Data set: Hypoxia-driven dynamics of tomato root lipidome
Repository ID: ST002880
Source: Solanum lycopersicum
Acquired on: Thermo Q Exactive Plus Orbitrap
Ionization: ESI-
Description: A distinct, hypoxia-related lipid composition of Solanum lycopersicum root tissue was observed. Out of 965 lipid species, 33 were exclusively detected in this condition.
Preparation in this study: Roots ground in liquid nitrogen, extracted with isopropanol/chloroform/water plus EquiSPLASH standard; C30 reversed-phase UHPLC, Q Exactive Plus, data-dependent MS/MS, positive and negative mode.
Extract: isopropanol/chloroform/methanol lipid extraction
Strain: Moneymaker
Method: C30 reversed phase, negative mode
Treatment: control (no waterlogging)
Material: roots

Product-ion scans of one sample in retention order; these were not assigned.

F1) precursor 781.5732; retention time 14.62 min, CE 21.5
70.0160, 26%; 70.0204, 22%; 122.0254, 6%; 241.2169, 28%; 288.2925, 100%; 411.2346, 6%; 603.3917, 7%; 735.5305, 7%; 747.5854, 6%; 781.5749, 90%

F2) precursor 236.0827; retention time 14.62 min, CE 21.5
72.0017, 10%; 87.9241, 13%; 91.9300, 29%; 103.9189, 31%; 107.9247, 11%; 174.0096, 12%; 176.0248, 62%; 178.0404, 100%; 190.9273, 11%; 236.0846, 17%

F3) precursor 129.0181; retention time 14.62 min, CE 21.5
85.0282, 100%; 99.9246, 80%; 127.0239, 27%; 129.0182, 68%

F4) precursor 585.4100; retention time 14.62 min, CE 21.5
65.0468, 6%; 71.0443, 13%; 71.0480, 9%; 147.0546, 5%; 162.0247, 6%; 163.0325, 44%; 245.0749, 24%; 557.4133, 12%; 567.3996, 11%; 585.4099, 100%

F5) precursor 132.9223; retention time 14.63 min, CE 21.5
100.9323, 6%; 115.9194, 100%; 116.9195, 4%; 132.9222, 18%

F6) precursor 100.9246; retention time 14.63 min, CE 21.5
50.9465, 2%; 59.9058, 2%; 79.9864, 2%; 100.9246, 100%

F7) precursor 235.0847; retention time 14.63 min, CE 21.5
71.0628, 58%; 71.0669, 42%; 90.9319, 91%; 102.9321, 39%; 107.8717, 24%; 128.9844, 41%; 145.0158, 100%; 146.9585, 57%; 173.0109, 44%; 178.0394, 48%

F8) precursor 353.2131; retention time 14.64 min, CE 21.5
71.0414, 8%; 71.0458, 10%; 71.0492, 8%; 79.0004, 4%; 85.9568, 4%; 205.9936, 4%; 353.2123, 100%

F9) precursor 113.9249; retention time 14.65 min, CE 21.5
68.9942, 61%; 69.9976, 60%; 97.9298, 13%; 113.9249, 100%

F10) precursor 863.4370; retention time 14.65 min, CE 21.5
219.2409, 14%; 453.2791, 9%; 509.1980, 16%; 511.2124, 32%; 527.2101, 10%; 535.2123, 15%; 555.2014, 100%; 579.2025, 42%; 714.4977, 8%; 771.4256, 58%

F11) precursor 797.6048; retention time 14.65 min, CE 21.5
81.9558, 6%; 241.2167, 23%; 288.2929, 68%; 466.2912, 6%; 737.4474, 5%; 737.5833, 100%

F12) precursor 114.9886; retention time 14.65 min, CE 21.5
68.9942, 24%; 97.9299, 13%; 99.9244, 100%
